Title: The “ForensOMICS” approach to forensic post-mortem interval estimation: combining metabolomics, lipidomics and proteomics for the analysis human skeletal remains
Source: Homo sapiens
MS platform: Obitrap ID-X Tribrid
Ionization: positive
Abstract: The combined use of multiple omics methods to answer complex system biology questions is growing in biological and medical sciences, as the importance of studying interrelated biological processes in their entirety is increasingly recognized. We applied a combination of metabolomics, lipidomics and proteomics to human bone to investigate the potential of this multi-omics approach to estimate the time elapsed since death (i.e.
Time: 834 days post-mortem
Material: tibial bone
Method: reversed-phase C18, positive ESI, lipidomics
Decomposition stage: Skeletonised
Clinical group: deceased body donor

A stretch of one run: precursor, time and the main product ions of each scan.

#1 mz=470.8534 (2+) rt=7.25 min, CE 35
364.4525	13
287.6952	12
285.1798	19
221.1381	10
199.1261	12
177.1119	27
173.4599	100
152.7616	8
133.0858	53
124.8539	7
121.1482	7
113.7319	6
111.3271	6
109.5399	7
101.5682	6
99.8420	5
98.4505	6

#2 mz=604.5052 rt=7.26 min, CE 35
604.5044	100
586.4940	2
435.9955	2
326.2563	1
310.7932	2
177.1270	3
167.0367	2
98.0245	2
86.8916	2
76.0868	2

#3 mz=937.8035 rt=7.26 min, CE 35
648.5677	12
549.5488	5
549.4995	100
471.3540	5
326.2448	5
100.1119	40

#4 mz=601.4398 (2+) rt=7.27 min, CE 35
603.5807	61
417.2600	27
416.2590	19
207.6292	15
186.4523	16
177.1118	52
173.4639	99
173.4548	32
153.3606	14
149.1969	15
147.7752	15
147.3827	18
147.3708	17
147.3624	51
147.3525	36
147.3412	20
147.3320	19
147.3042	17
138.4261	13
136.7756	12
134.0892	18
133.0858	100
122.5061	13
112.9004	12
111.3081	11

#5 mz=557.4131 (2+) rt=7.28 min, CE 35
724.1412	27
653.5276	24
601.2320	23
559.5203	30
559.3826	28
541.5464	35
540.5265	34
488.2244	23
373.2344	42
372.2319	42
351.9539	24
323.2273	21
311.2728	20
307.4637	25
198.1649	19
178.1154	26
177.1121	48
173.4650	95
173.4554	61
162.7354	19
138.3183	20
134.0892	19
133.0857	100
132.0881	17
117.0909	18
114.9101	14

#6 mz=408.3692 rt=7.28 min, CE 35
341.2356	31
314.6906	28
259.0421	28
195.1227	100
103.0384	29
89.0595	89
80.9478	54
73.0874	27

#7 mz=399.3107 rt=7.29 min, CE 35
399.3089	100
392.6831	11
296.2952	22
288.0871	11
129.0544	12
127.8269	11
113.0966	12
86.9403	13

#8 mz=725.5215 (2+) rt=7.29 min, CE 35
1386.7598	7
1212.8723	8
1169.8578	8
1129.9514	9
1092.6802	8
725.5224	9
717.0064	15
515.4815	11
506.1384	7
397.2426	7
365.3073	6
353.2173	8
341.3426	10
283.1754	9
265.1639	10
245.7868	6
232.5199	6
221.1383	23
206.4839	6
203.0199	5
199.1251	10
178.0190	6
177.1120	45
175.0966	8
173.4671	13
173.4580	72
133.0858	100
131.0701	6

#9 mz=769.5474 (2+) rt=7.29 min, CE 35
1256.9116	13
1124.8174	13
1092.6725	9
1004.6246	12
960.5917	11
870.3241	9
769.5486	47
761.5323	12
761.0309	14
638.9000	9
577.6483	9
385.3698	12
353.2181	10
348.1610	8
341.3420	17
221.1387	27
199.1245	15
177.1120	69
175.0970	11
173.4583	54
150.0038	8
147.3708	10
147.3613	23
147.3507	14
147.3414	9
134.0896	8
133.0858	100
131.0701	11

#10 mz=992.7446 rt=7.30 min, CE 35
703.3179	35
576.2249	34
436.9678	39
290.0416	34
259.2165	29
160.0498	27
133.0858	100
102.0131	20

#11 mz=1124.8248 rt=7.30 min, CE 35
1050.7867	44
563.7422	41
439.0917	41
427.5011	34
375.8966	32
279.8826	33
241.9534	36
221.8034	30
202.8951	42
177.1117	33
133.0858	100
117.0905	31
111.9545	24

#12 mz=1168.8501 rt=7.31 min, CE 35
1088.4780	50
1029.2250	49
962.9761	49
747.9913	46
613.4931	41
491.5160	45
361.9387	46
133.0859	100
130.1356	30
123.0346	33

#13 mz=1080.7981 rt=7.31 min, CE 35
733.3712	56
711.0997	46
442.9732	48
437.4993	50
357.4382	46
231.7646	36
173.1819	46
169.8466	37
158.1114	39
133.0861	100
114.1504	30

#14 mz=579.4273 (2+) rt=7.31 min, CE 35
1111.3853	7
921.6924	10
904.4577	7
876.6631	10
828.5148	9
767.4632	7
740.4669	8
696.4382	8
679.4059	8
635.3837	8
607.6993	7
515.5316	13
495.1146	8
458.7883	9
450.2739	9
353.2177	11
313.3102	8
309.1904	8
283.1744	8
221.1384	29
199.1252	19
177.1122	51
173.4639	50
173.4546	14
134.0894	10
133.0858	100
131.0703	7
117.0910	12

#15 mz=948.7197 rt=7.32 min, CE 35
932.6926	99
920.7523	51
905.9333	52
846.1431	54
692.4726	58
645.4781	52
552.5943	63
333.9113	47
276.3208	48
272.1656	44
271.2714	46
259.7193	44
224.8205	47
177.1123	75
133.0859	100
116.8493	36
113.9587	30
100.1093	32

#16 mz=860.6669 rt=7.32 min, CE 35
844.6431	72
843.7067	44
769.9477	39
567.5252	36
538.6570	37
528.1295	34
243.8084	32
223.0655	30
184.0731	90
177.1119	52
134.0890	32
133.0858	100
109.9037	23
95.0110	23

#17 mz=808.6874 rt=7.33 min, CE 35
787.9010	4
763.6314	43
735.6360	25
664.5627	28
650.5485	14
646.5532	7
618.5587	6
551.4790	15
550.4921	7
533.4683	50
505.4736	54
472.1481	5
420.3867	8
414.6678	4
413.2765	7
392.3873	6
376.3939	4
375.3996	5
344.2548	21
298.9068	4
236.0802	4
231.1704	100
227.1753	16
199.1806	12
186.1492	4
185.1648	8

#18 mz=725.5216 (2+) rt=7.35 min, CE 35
1213.8749	10
1080.7930	11
1004.6133	9
872.5432	15
740.4695	11
725.5168	14
717.5103	16
717.0079	10
655.5317	14
641.5171	8
623.5025	23
581.4913	10
557.4927	9
515.4823	17
341.3423	18
309.1899	11
283.1743	8
221.1382	36
199.1252	22
177.1120	46
173.4670	9
173.4578	39
161.1173	8
147.3700	9
147.3604	24
147.3501	10
147.3416	9
133.0857	100

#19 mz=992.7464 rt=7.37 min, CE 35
976.7241	60
488.2095	37
329.0962	39
296.0365	39
277.8201	39
276.3446	37
230.9259	36
224.0836	32
221.1396	35
220.0514	35
164.0112	36
133.0858	100
123.1225	32
113.0648	27

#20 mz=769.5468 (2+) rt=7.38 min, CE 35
1223.1619	17
1087.9114	13
1052.2770	14
769.5466	33
430.9391	12
395.5553	12
360.1627	13
341.3428	21
261.3964	13
252.5395	12
221.6390	12
221.1380	32
199.1250	14
184.6006	9
177.1120	52
173.4664	40
173.4569	81
161.8301	10
161.1171	11
144.0594	9
134.5322	9
133.0857	100

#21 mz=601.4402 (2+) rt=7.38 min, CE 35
811.9476	12
416.2580	17
361.4994	10
339.9871	12
272.9161	13
268.6781	11
247.4928	11
227.4763	10
221.6397	12
221.1385	10
199.6267	10
199.1251	11
197.6693	11
178.1157	12
177.1121	38
173.4650	78
173.4559	66
155.0994	10
135.8683	9
134.0893	20
133.0857	100
131.0700	9
128.2579	9
125.7130	8
117.0908	10
113.4052	8
111.1164	9

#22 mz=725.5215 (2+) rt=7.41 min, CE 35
1268.9221	5
1006.6284	6
727.5751	10
727.0283	11
657.6848	6
655.5341	12
641.5114	7
623.5018	17
581.4892	9
557.4913	10
540.9039	5
539.4807	7
516.4862	16
515.4827	100
378.0840	5
366.9972	5
353.2162	5
341.3430	6
283.1764	5
240.3891	5
221.1379	9
177.1118	14
173.4583	53
165.0912	5
151.0751	17
142.6290	5
134.0893	7
133.0858	43

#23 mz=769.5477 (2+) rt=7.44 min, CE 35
1345.9622	11
1344.9541	8
1213.8805	7
1132.2595	7
1017.5573	7
1005.6152	9
1004.6149	8
970.5297	7
863.0764	7
769.5482	24
761.5362	15
445.6219	7
385.3675	13
353.2161	8
341.3420	13
309.1907	8
302.7173	7
283.1739	9
265.1645	7
243.1512	7
229.6521	9
221.1385	26
177.1120	59
173.4637	78
173.4543	18
134.0890	9
133.0858	100
131.0699	7

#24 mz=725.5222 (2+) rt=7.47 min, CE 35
581.4930	6
557.4928	5
533.4933	8
516.4860	16
515.4825	100
173.4633	7
151.0752	17
133.0858	4

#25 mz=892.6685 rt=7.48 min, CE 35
737.0846	6
568.5662	51
550.5562	100
440.3430	5
298.3106	22
280.3003	14
270.2790	19
268.1240	5
177.1124	6
141.1225	5
133.0860	7
130.9716	4

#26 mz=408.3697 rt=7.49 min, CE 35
374.2989	30
345.2392	23
329.7156	25
267.2137	22
196.1264	31
195.1228	85
89.0596	100
75.9725	22

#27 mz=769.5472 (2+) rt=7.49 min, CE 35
1212.8732	15
1168.8551	11
1092.6726	12
960.5960	12
769.5479	23
761.5355	15
553.5695	9
499.2631	9
469.5076	10
373.6617	10
341.3413	12
309.1896	12
283.1746	9
263.1502	8
221.1381	31
190.1655	7
179.2687	7
177.1120	34
173.4648	81
173.4554	47
162.2851	9
161.0928	8
136.4736	7
133.0858	100
131.0702	9

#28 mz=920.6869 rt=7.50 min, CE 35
666.4526	62
381.8356	56
177.1121	68
167.8254	47
133.0858	100
124.9986	38
119.0142	42

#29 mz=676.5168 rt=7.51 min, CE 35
676.5143	32
658.5568	6
136.0618	100

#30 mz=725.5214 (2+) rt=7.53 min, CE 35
727.0217	6
581.4936	6
539.4814	5
533.4934	8
516.4865	14
515.4823	100
177.1121	6
173.4642	17
173.4548	5
151.0752	14
133.0857	16

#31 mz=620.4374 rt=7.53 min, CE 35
620.4412	100
603.4105	23
491.2843	10
449.0038	7
320.3211	6
277.2160	24
239.1486	10
233.1904	12
227.2003	13
177.1119	7
167.0372	7
147.0808	7
144.9905	6
133.0858	31
121.0649	10
89.0597	33
87.0440	7

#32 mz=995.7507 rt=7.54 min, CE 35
777.5655	88
708.5623	83
569.6696	100
551.1323	92
470.3677	82
423.8196	85
402.8367	83
259.9660	72
233.9029	66
133.0939	55
126.8649	54
116.8874	72
106.0883	45

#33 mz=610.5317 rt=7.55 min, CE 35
565.4740	81
509.4117	53
508.4104	17
461.5475	14
410.1677	12
400.1896	12
355.0716	26
327.3318	13
311.2950	27
295.1821	23
294.1799	28
293.1752	19
283.2647	17
276.7766	14
269.3086	12
242.1597	12
239.1180	49
238.1155	92
237.1119	71
211.1223	20
210.1208	70
209.1173	100
191.1072	17
128.1294	13
90.1104	13

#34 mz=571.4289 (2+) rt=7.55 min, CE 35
770.3797	16
573.6097	27
573.4338	14
573.3604	30
563.9193	17
563.3541	13
555.4386	33
543.5079	11
494.1985	14
415.2535	16
395.2303	12
373.2342	27
372.2314	16
345.5527	14
327.1996	12
280.8232	12
277.6162	12
262.6646	12
221.1383	16
210.7986	11
184.1371	12
178.1149	19
177.1119	33
173.4638	96
173.4547	27
135.0900	12
134.0895	20
133.0858	100

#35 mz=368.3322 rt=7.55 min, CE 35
368.3322	35
130.0650	100

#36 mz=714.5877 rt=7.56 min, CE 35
637.3679	51
575.7355	50
493.2268	50
473.8780	55
466.3224	67
357.0710	76
283.2648	100
259.1706	67
188.0452	48
89.0602	68

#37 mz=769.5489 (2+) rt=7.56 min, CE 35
1257.8999	12
1181.2844	9
1093.6793	8
1081.8030	11
916.5776	9
769.5466	25
761.5298	12
487.5098	12
403.5866	8
385.3688	9
370.4130	7
362.8421	7
353.2181	8
341.3423	15
285.8559	7
243.1519	7
224.4222	7
221.6411	8
221.1386	23
199.1250	22
177.1119	37
175.0959	7
173.4599	75
161.1177	7
134.5147	5
134.0892	8
133.0858	100
131.0699	6

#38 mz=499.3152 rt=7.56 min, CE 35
499.3149	100
400.7029	1
315.7793	1
301.0803	1
290.3266	1
288.0716	6
234.8503	1
182.8629	1
136.8959	1
90.9764	1
89.0597	1

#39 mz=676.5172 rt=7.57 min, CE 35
676.5161	40
658.5556	5
136.0617	100

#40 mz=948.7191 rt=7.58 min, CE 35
932.6979	96
884.1017	52
842.9403	67
520.0345	53
455.9979	63
384.0429	56
238.9473	51
221.1396	52
177.1123	83
133.0858	100

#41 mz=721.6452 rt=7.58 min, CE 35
721.6516	100
537.7059	2
439.3943	4
438.1617	2
380.3200	29
378.3035	3
334.9608	2
333.8093	2
219.2442	2
183.8557	2
177.1056	2
166.9978	2
116.0715	7
97.1013	2

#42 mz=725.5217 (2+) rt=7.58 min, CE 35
1203.0935	9
1005.6262	11
961.5914	10
776.7478	9
727.0269	16
657.5675	9
655.1348	8
515.4820	29
390.8252	9
368.9450	8
341.3416	8
309.1904	9
254.6129	8
243.1524	7
225.6133	8
225.5645	9
224.4440	7
223.5568	7
221.1390	14
215.4594	8
199.6264	10
193.9187	8
178.1156	12
177.1122	26
173.4615	100
134.0891	12
133.0858	68
131.8249	7

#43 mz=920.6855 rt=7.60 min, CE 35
842.1249	65
600.6064	61
431.7366	73
372.4023	55
307.3132	50
226.9837	51
208.9244	53
175.1920	53
172.8180	53
171.9028	53
164.9554	50
138.8903	53
133.0858	100
127.9292	38
97.9394	29
97.1014	32

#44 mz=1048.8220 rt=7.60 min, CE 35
1048.8212	39
914.6003	13
631.1058	12
570.4181	11
533.4263	12
442.3006	14
381.8820	11
366.2929	12
343.8299	11
328.7473	11
309.2788	100
103.9685	6

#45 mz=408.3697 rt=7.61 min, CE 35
399.4600	29
372.3723	31
350.6784	31
305.1908	35
196.1259	60
195.1226	100
141.0397	32
133.0861	46
89.0595	90
87.0678	27
80.9477	64

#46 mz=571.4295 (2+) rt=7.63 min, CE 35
1086.1487	14
887.9905	14
875.1546	18
807.2094	14
657.0919	13
589.2601	13
573.3633	32
555.4380	56
444.5640	13
418.4924	12
417.1542	12
373.2334	30
372.2321	30
371.2289	13
331.5240	13
284.1764	14
283.1754	17
254.8150	13
242.4149	12
221.6391	13
178.1159	19
177.1118	34
173.4648	93
173.4554	55
173.3787	13
134.0895	18
133.0858	100
117.0906	14

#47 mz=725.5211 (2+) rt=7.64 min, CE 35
1168.8490	11
1124.8245	11
1049.6472	8
1048.6385	7
960.5916	13
899.5416	9
872.5397	8
827.7714	7
784.4847	8
772.6243	8
725.5236	11
717.5093	12
717.0059	11
385.3689	8
355.7924	11
353.2162	10
341.3417	19
309.1910	9
283.1726	7
265.1639	10
229.6512	7
221.1382	27
199.1251	11
177.1120	61
173.4657	38
173.4557	34
155.0991	7
133.0857	100

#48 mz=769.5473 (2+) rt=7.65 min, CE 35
1345.9677	13
1257.9003	9
1168.8492	8
1004.6190	12
792.5826	8
769.5437	12
761.5328	12
761.0319	13
423.0424	7
422.5882	7
397.2478	7
385.3680	15
375.3185	7
361.9224	8
359.9208	7
355.7926	8
341.3418	15
243.1515	11
229.6511	10
221.1379	17
203.4109	8
199.1250	15
177.1120	46
175.0964	9
173.4641	65
173.4544	21
133.0858	100
131.0702	7

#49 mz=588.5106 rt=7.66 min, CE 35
588.5099	100
570.4994	1
133.0861	1
95.0852	1

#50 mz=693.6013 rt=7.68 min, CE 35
693.6008	100
672.8806	2
578.5230	7
553.4673	2
552.5070	12
512.1287	2
510.2137	2
468.2765	3
343.3400	2
312.0031	3
291.3455	2
254.2704	2
180.0077	2
163.8738	2
85.9069	2
84.1028	2

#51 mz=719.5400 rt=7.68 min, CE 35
701.6481	6
604.5437	11
578.5275	100
350.6707	6
287.7485	5
226.1600	6
170.8718	5
133.0865	5
119.0918	6
89.0600	12
